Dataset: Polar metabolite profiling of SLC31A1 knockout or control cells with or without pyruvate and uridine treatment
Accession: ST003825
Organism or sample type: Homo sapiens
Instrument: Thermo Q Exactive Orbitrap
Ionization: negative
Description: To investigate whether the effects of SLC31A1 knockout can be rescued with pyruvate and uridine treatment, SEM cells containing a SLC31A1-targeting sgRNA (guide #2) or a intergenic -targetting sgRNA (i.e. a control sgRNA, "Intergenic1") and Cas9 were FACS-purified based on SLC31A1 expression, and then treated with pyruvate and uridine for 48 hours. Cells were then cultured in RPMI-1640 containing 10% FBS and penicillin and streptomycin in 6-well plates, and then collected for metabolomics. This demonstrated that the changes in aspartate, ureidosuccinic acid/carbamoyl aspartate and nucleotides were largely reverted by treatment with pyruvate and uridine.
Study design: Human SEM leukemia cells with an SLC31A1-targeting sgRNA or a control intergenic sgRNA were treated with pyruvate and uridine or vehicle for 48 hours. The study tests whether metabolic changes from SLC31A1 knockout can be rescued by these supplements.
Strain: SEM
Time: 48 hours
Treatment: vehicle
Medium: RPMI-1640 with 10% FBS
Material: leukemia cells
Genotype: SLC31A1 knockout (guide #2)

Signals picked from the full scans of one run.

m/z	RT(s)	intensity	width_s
511.074	579	1.3e5	26
567.119	579	7.7e4	30
267.072	580	6.6e5	15
249.062	580	6.0e5	17
291.084	580	4.0e5	9
495.080	580	3.1e5	18
331.049	580	2.5e5	14
98.025	580	2.3e5	131
207.051	580	1.9e5	45
405.085	580	1.6e5	10
197.980	580	1.4e5	6
469.084	580	1.4e5	15
467.084	580	1.1e5	15
297.083	580	9.9e4	13
229.959	580	9.4e4	19
390.104	580	8.6e4	12
494.084	580	8.2e4	22
189.041	581	2.3e5	19
337.078	581	2.1e5	15
675.074	581	2.1e5	9
276.044	581	1.9e5	23
353.073	581	1.8e5	13
197.996	581	1.7e5	30
439.110	581	1.2e5	12
318.048	581	7.7e4	12
193.035	583	1.2e6	15
71.014	583	1.0e6	6
218.031	583	9.5e5	53
127.999	583	5.7e5	43
274.057	583	3.7e5	16
395.084	583	3.4e5	16
343.020	583	3.2e5	5
108.004	583	2.5e5	63
137.024	583	1.9e5	28
145.051	583	9.9e4	9
257.030	583	9.5e4	19
408.059	583	9.2e4	10
227.202	583	8.3e4	13
250.065	583	7.9e4	9
413.064	584	9.5e4	24
564.112	584	7.6e4	12
275.041	584	1.4e6	28
219.051	584	8.6e5	13
359.063	584	5.2e5	12
566.114	584	3.4e5	19
584.125	584	3.4e5	19
395.064	584	3.0e5	14
221.030	584	3.0e5	12
546.099	584	1.9e5	9
529.085	584	1.8e5	18
523.074	584	1.8e5	18
143.108	584	1.6e5	65
125.002	584	1.5e5	21
129.057	584	1.1e5	16
248.078	584	1.1e5	12
421.042	584	1.0e5	9
394.071	584	8.7e4	10
385.016	584	8.1e4	6
515.089	584	7.9e4	4
406.032	584	7.8e4	10
336.046	584	7.5e4	7
381.045	585	1.3e6	15
602.135	585	1.5e5	18
217.016	586	2.8e5	16
136.040	586	2.3e5	138
190.949	586	1.2e5	16
411.079	586	1.1e5	7
424.082	586	1.1e5	10
377.054	586	1.1e5	13
653.103	586	7.6e4	19
441.069	586	7.4e4	6
598.037	587	1.4e5	10
457.057	587	1.0e5	21
257.981	587	1.7e6	3
189.052	587	2.4e5	37
138.986	587	2.3e5	9
129.024	587	2.3e5	7
586.993	587	2.0e5	3
380.052	587	1.9e5	8
504.009	587	1.8e5	10
353.054	587	1.5e5	16
439.053	587	1.4e5	10
308.982	587	1.3e5	12
161.036	587	1.1e5	9
276.987	587	9.7e4	4
279.939	587	7.9e4	6
423.115	588	1.1e5	26
71.014	589	1.4e6	6
193.024	589	8.2e5	24
147.023	589	4.1e5	16
217.036	589	3.6e5	27
429.059	589	3.3e5	15
411.048	589	3.2e5	15
441.049	589	2.4e5	15
229.012	589	2.3e5	9
147.038	589	2.0e5	18
364.057	589	1.5e5	12
466.002	589	1.5e5	18
465.069	589	1.3e5	4
273.025	589	1.2e5	4
